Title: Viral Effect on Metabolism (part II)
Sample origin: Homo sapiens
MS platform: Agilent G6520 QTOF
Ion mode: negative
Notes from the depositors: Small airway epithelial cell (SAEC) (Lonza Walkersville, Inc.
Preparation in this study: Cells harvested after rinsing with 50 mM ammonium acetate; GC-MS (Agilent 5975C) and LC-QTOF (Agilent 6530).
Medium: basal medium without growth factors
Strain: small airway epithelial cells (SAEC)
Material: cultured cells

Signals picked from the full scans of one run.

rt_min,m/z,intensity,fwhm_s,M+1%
9.38,156.071,1.1e3,12,-
9.39,415.147,1.6e3,24,-
9.41,435.005,2.4e3,75,-
9.41,1050.047,1.9e3,71,-
9.41,693.026,1.7e3,65,-
9.41,907.878,1.1e3,36,-
9.41,305.078,1.1e3,17,-
9.43,214.036,2.7e3,7,-
9.43,134.897,1.7e3,19,-
9.43,507.048,1.2e3,24,-
9.43,548.862,1.1e3,51,-
9.44,459.053,2.6e3,42,-
9.44,1105.003,1.9e3,65,-
9.44,1022.794,1.6e3,58,-
9.44,401.024,1.3e3,12,-
9.44,732.189,1.3e3,17,-
9.44,494.900,1.1e3,36,-
9.44,588.021,1.1e3,7,-
9.46,1110.001,1.4e3,59,-
9.46,457.152,1.2e3,16,-
9.48,906.876,3.8e3,57,-
9.48,416.961,1.7e3,35,-
9.48,849.920,1.1e3,62,-
9.48,804.936,1.1e3,71,-
9.49,368.978,1.6e3,9,-
9.49,521.154,1.3e3,36,-
9.51,263.054,1.8e3,40,-
9.51,731.232,1.4e3,34,-
9.51,905.116,1.1e3,18,-
9.51,960.842,1.1e3,57,-
9.53,1108.999,3.7e3,65,-
9.53,732.005,3.3e3,70,-
9.53,994.080,1.9e3,75,94
9.53,211.072,1.6e3,25,-
9.53,263.051,1.5e3,9,-
9.53,378.055,1.4e3,38,-
9.54,646.795,3.3e3,48,-
9.54,469.927,2.0e3,61,-
9.54,1162.963,1.5e3,60,-
9.54,550.860,1.4e3,7,-
9.54,645.030,1.3e3,8,-
9.54,389.118,1.0e3,31,-
9.56,962.837,2.9e3,52,-
9.56,504.033,1.7e3,51,-
9.56,1196.668,1.6e3,46,-
9.56,847.923,1.4e3,61,-
9.56,328.754,1.2e3,19,-
9.58,218.103,3.8e3,61,-
9.58,1164.960,3.2e3,62,-
9.58,492.906,2.2e3,73,-
9.58,241.217,1.5e3,54,-
9.59,1168.955,2.2e3,63,-
9.59,484.897,1.1e3,11,-
9.59,387.042,1.1e3,5,-
9.61,904.879,3.5e3,59,-
9.61,231.062,2.7e3,53,-
9.61,590.833,2.0e3,50,-
9.61,734.002,2.0e3,64,-
9.61,437.006,1.9e3,36,-
9.63,529.116,2.4e3,43,-
9.63,1198.667,1.8e3,47,-
9.63,436.942,1.3e3,80,-
9.63,168.966,1.2e3,31,-
9.63,706.993,1.1e3,122,-
9.63,996.543,1.1e3,39,-
9.64,527.123,3.2e3,40,-
9.64,702.756,2.1e3,47,-
9.64,677.040,2.0e3,72,-
9.64,447.178,1.7e3,29,-
9.64,371.088,1.7e3,35,-
9.64,322.076,1.6e3,59,-
9.64,764.709,1.5e3,53,-
9.64,253.030,1.4e3,15,-
9.64,494.964,1.3e3,34,-
9.64,1024.791,1.3e3,39,-
9.64,457.146,1.2e3,22,-
9.64,401.026,1.1e3,9,-
9.66,160.842,2.3e3,108,-
9.66,902.882,1.8e3,54,-
9.66,731.236,1.7e3,39,-
9.66,233.058,1.3e3,18,-
9.68,964.835,3.5e3,56,-
9.68,458.978,1.4e3,10,-
9.68,1165.964,1.4e3,62,-
9.68,506.028,1.3e3,49,-
9.68,370.982,1.2e3,15,-
9.68,1049.276,1.1e3,31,-
9.69,118.969,3.4e3,78,-
9.69,844.926,3.2e3,63,-
9.69,266.803,2.7e3,53,-
9.69,532.876,2.3e3,57,-
9.69,704.753,2.2e3,48,-
9.69,990.088,2.2e3,73,-
9.69,762.712,1.8e3,49,-
9.69,585.077,1.8e3,48,-
9.69,1167.961,1.5e3,60,-
9.71,644.797,2.9e3,53,-
9.71,162.839,2.4e3,58,-
9.71,787.199,1.8e3,47,-
9.71,368.981,1.7e3,29,-
9.71,706.750,1.6e3,54,-
9.71,642.801,1.5e3,48,-
9.71,845.158,1.3e3,48,-
9.71,794.952,1.1e3,29,-
9.73,209.079,3.3e3,41,-
9.73,270.975,1.7e3,42,-
9.73,457.154,1.5e3,17,-
9.73,134.900,1.5e3,15,-
9.73,96.922,1.4e3,46,-
9.73,255.104,1.2e3,16,-
9.73,289.002,1.2e3,5,-
9.73,178.019,1.2e3,11,-
9.73,535.164,1.1e3,35,-
9.73,529.883,1.1e3,38,-
9.74,413.966,3.0e3,71,-
9.74,1020.797,1.4e3,54,-
9.74,787.966,1.4e3,64,-
9.74,968.829,1.3e3,60,-
9.74,905.114,1.3e3,19,-
9.74,963.071,1.1e3,36,-
9.74,272.795,1.0e3,24,-
9.76,588.836,4.1e3,54,-
9.76,270.797,3.1e3,47,-
9.76,524.297,2.2e3,21,-
9.76,648.791,1.8e3,53,-
9.76,313.024,1.6e3,51,-
9.76,789.196,1.5e3,49,-
9.76,412.205,1.3e3,51,-
9.76,326.757,1.1e3,27,-
9.78,587.074,2.1e3,47,-
9.78,1110.996,2.0e3,67,37
9.78,187.991,2.0e3,46,-
9.78,637.093,1.4e3,11,-
9.78,486.895,1.4e3,57,-
9.78,847.155,1.3e3,49,-
9.78,494.900,1.3e3,29,-
9.78,744.973,1.3e3,57,-
9.78,199.804,1.3e3,70,-
9.78,210.842,1.3e3,44,-
9.79,850.915,2.9e3,56,-
9.79,152.883,2.8e3,57,-
9.79,966.832,2.7e3,56,-
9.79,405.069,1.8e3,49,-
9.79,313.020,1.6e3,14,-
9.81,150.886,2.9e3,59,-
9.81,791.961,1.6e3,57,-
9.81,211.075,1.5e3,27,-
9.81,458.982,1.2e3,11,-
9.81,308.085,1.1e3,41,-
9.81,141.124,1.1e3,18,-
9.83,1107.001,3.7e3,68,-
9.83,584.842,2.6e3,51,-
9.83,174.106,2.6e3,42,-
9.83,197.807,2.4e3,117,-
9.83,618.085,2.0e3,75,-
9.83,456.197,1.3e3,32,-
9.83,271.086,1.1e3,10,-
9.83,472.104,1.1e3,15,-
9.84,411.969,3.1e3,63,-
9.84,729.240,3.0e3,42,33
9.84,908.873,2.2e3,61,-
9.84,579.165,1.8e3,13,-
9.84,760.714,1.5e3,53,-
9.86,311.023,3.0e3,90,-
9.86,734.998,2.4e3,76,-
9.86,730.008,2.4e3,69,-
9.86,629.061,2.1e3,88,-
9.86,322.073,1.3e3,13,-
9.86,687.020,1.3e3,85,-
9.86,428.937,1.3e3,68,-
9.88,217.083,3.5e3,17,-
9.88,934.127,3.4e3,78,-
9.88,1166.957,3.4e3,61,-
9.88,1047.045,3.0e3,75,41
9.88,437.006,1.9e3,20,-
9.88,455.180,1.4e3,17,-
9.88,1108.003,1.4e3,61,-
9.88,415.964,1.3e3,76,-
9.88,573.100,1.3e3,81,-
9.88,949.098,1.1e3,78,-
9.89,1053.037,2.1e3,71,-
9.89,195.810,1.9e3,57,-
9.89,689.018,1.6e3,79,-
9.89,212.021,1.5e3,11,-
9.89,889.142,1.2e3,84,-
9.89,130.041,1.1e3,4,-
9.89,481.034,1.1e3,30,-
9.91,309.081,4.1e3,52,-
9.91,370.979,1.3e3,86,-
9.91,746.977,1.3e3,80,-
9.91,378.055,1.2e3,11,-
9.91,1170.952,1.1e3,55,-
9.91,323.094,1.1e3,22,-
9.91,484.901,1.1e3,18,-
9.93,792.956,2.7e3,64,-
9.93,992.087,2.6e3,76,-
9.93,251.070,1.2e3,11,-
9.93,289.000,1.2e3,6,-
9.93,154.880,1.2e3,62,-
9.94,637.082,1.9e3,6,-
